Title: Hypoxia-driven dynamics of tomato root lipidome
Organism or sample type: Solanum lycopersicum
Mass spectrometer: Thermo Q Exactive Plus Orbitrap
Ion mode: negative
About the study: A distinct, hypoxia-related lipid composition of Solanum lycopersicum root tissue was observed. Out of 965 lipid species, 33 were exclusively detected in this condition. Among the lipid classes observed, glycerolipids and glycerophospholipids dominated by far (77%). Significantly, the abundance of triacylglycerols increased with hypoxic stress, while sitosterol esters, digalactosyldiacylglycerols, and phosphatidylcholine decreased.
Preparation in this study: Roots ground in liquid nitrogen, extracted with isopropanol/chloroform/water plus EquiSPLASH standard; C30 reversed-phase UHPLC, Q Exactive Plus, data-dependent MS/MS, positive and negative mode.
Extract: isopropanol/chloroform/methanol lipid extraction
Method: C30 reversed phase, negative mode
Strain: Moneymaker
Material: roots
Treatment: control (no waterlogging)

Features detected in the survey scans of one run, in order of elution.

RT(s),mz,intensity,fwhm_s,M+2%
647,304.899,1.0e5,38,-
649,618.477,1.2e5,18,-
649,489.316,1.1e5,13,-
649,529.369,1.0e5,13,-
649,417.876,9.0e4,34,-
650,443.310,6.6e5,14,-
650,130.928,4.3e5,14,-
650,199.850,3.9e5,38,-
650,112.980,1.7e5,27,-
650,115.923,1.7e5,53,-
650,112.988,1.5e5,19,-
650,159.039,1.3e5,35,-
650,260.899,1.1e5,34,-
650,671.391,1.0e5,16,-
652,303.899,3.7e5,38,-
652,778.503,3.7e5,14,-
652,735.493,2.2e5,14,-
652,115.878,1.5e5,42,-
652,200.851,1.1e5,29,-
652,198.864,1.0e5,50,-
652,116.885,8.1e4,58,-
652,781.499,7.9e4,18,-
654,112.946,1.3e5,35,-
654,824.544,1.1e5,13,-
654,673.441,8.3e4,11,-
655,112.945,1.3e5,45,-
655,158.909,1.2e5,48,-
655,190.921,1.1e5,55,-
655,144.865,8.5e4,21,-
657,115.916,1.6e5,21,-
657,115.879,1.6e5,22,-
657,213.910,1.6e5,50,-
657,160.990,1.4e5,53,-
657,116.924,1.3e5,34,-
657,119.923,1.2e5,53,-
657,745.531,9.9e4,10,-
657,116.887,9.1e4,37,-
658,100.925,5.4e5,16,-
658,722.477,3.0e5,14,14
658,118.935,2.1e5,53,-
658,831.504,1.9e5,10,-
658,145.926,1.9e5,55,-
658,115.961,1.6e5,13,-
658,752.523,1.6e5,10,-
658,159.041,1.1e5,30,-
658,160.935,1.1e5,40,-
658,116.969,8.1e4,13,-
660,101.932,7.9e5,14,-
660,113.023,2.1e5,22,-
660,921.599,1.7e5,18,-
660,158.982,1.5e5,18,-
660,334.855,1.3e5,38,-
660,144.928,1.1e5,29,-
662,160.978,2.6e5,55,11
662,144.979,8.5e4,51,-
663,259.901,3.9e5,50,-
663,793.512,2.7e5,14,-
663,957.580,2.1e5,16,20
663,115.915,1.8e5,26,-
663,717.472,1.6e5,16,-
663,101.940,1.5e5,55,-
665,114.933,7.1e5,11,-
665,134.893,6.2e5,34,-
665,118.926,4.1e5,11,-
665,201.858,2.4e5,50,-
665,226.978,2.1e5,30,-
666,684.461,3.9e5,14,12
666,160.917,2.9e5,55,-
666,841.514,2.1e5,8,-
666,744.527,1.8e5,18,-
666,456.219,1.7e5,13,-
666,411.221,1.5e5,11,-
666,715.473,1.1e5,22,-
668,815.499,6.7e5,14,16
668,526.448,2.0e5,11,-
668,640.425,1.0e5,8,-
668,643.179,9.0e4,48,-
668,176.912,8.4e4,35,-
670,920.596,3.4e5,18,-
670,652.456,1.4e5,14,-
671,146.922,3.0e5,83,-
671,776.554,2.0e5,21,-
671,819.503,1.7e5,8,-
678,710.477,1.4e5,24,-
682,973.475,1.1e5,17,-
682,764.525,1.1e5,11,-
685,239.059,4.4e5,8,-
685,313.078,1.9e5,10,-
685,165.040,1.6e5,8,-
685,223.028,1.2e5,11,-
685,421.348,7.9e4,13,-
687,557.378,2.5e5,13,-
687,571.395,1.6e5,11,-
689,983.595,7.3e5,9,20
689,887.514,1.9e5,16,-
689,933.504,1.9e5,8,23
690,481.369,6.5e5,9,7
690,114.933,4.0e5,8,-
690,789.515,1.4e5,8,-
692,798.530,1.5e5,10,-
692,112.981,1.4e5,34,-
693,439.052,7.5e5,13,10
693,564.404,6.6e5,10,5
693,117.918,5.7e5,8,-
693,485.042,3.6e5,13,-
693,130.928,3.4e5,42,-
693,222.878,3.3e5,18,-
693,259.901,2.4e5,11,-
693,199.850,2.2e5,11,-
693,115.960,1.3e5,16,-
693,226.978,1.2e5,8,-
693,158.981,1.1e5,16,-
693,188.887,8.8e4,27,-
695,200.858,5.7e5,11,-
695,756.482,2.4e5,10,-
695,303.899,2.3e5,11,-
695,220.877,2.1e5,19,-
695,160.917,2.0e5,13,-
695,113.023,1.8e5,21,-
695,201.858,1.6e5,11,-
695,224.880,1.3e5,23,-
695,115.879,1.2e5,16,-
695,701.421,1.2e5,15,-
695,336.856,1.2e5,10,-
695,693.450,1.1e5,13,-
695,341.858,9.6e4,15,-
695,342.855,8.9e4,11,-
695,190.921,8.7e4,13,-
695,333.856,8.3e4,10,-
695,184.889,8.1e4,19,-
697,142.928,6.5e5,15,-
697,897.492,6.0e5,8,32
697,851.502,5.1e5,8,18
697,145.930,4.0e5,19,-
697,812.546,3.2e5,18,14
697,134.921,2.0e5,21,-
697,216.879,1.9e5,19,-
697,118.935,1.8e5,15,-
697,115.924,1.6e5,11,-
697,729.362,1.5e5,10,-
697,146.927,1.5e5,11,-
697,162.892,1.3e5,16,-
697,115.915,1.2e5,16,-
697,115.923,1.2e5,10,-
697,256.906,1.2e5,11,-
697,115.878,1.1e5,19,-
697,101.940,1.1e5,16,-
697,116.931,1.0e5,16,-
697,134.926,9.6e4,11,-
697,144.928,9.3e4,14,-
697,683.372,8.4e4,10,-
698,703.346,2.9e5,10,14
698,819.501,2.3e5,8,-
698,657.356,2.1e5,11,-
698,615.384,1.8e5,11,-
698,158.982,1.3e5,14,-
698,765.518,1.2e5,15,-
698,160.892,8.1e4,34,-
700,589.369,3.6e5,11,-
701,597.410,8.2e5,13,7
701,643.416,2.0e5,11,-
703,424.985,8.5e4,23,-
705,369.338,1.8e5,15,-
706,791.531,1.6e5,18,-
706,621.410,8.6e4,19,-
710,698.477,5.8e5,18,16
710,146.922,2.8e5,55,-
711,571.394,5.6e5,11,7
711,617.399,1.2e5,13,-
711,701.420,1.2e5,11,-
711,836.418,1.1e5,15,-
711,885.422,1.0e5,16,-
713,843.412,9.1e4,13,-
714,774.529,5.8e5,18,17
714,769.503,4.9e5,11,14
714,731.488,2.1e5,18,-
716,503.332,8.5e5,13,4
716,740.487,6.8e5,10,12
716,162.024,2.0e5,58,-
716,829.513,1.2e5,15,-
716,728.487,9.5e4,10,-
718,571.319,2.2e5,11,-
719,117.918,5.1e5,19,-
719,617.309,3.3e5,10,14
719,158.910,1.4e5,32,-
719,860.470,1.0e5,16,-
721,780.519,3.3e5,13,15
721,160.978,2.7e5,35,-
722,838.561,6.8e5,11,14
722,754.503,1.3e5,14,-
722,158.980,1.3e5,13,-
724,159.038,1.2e5,32,-
724,935.635,1.2e5,11,-
724,158.908,1.1e5,21,-
724,631.416,8.4e4,11,-
724,381.085,7.9e4,21,-
726,725.437,2.5e5,10,14
726,585.410,2.4e5,16,12
726,771.442,1.1e5,8,-
727,826.530,7.9e5,16,12
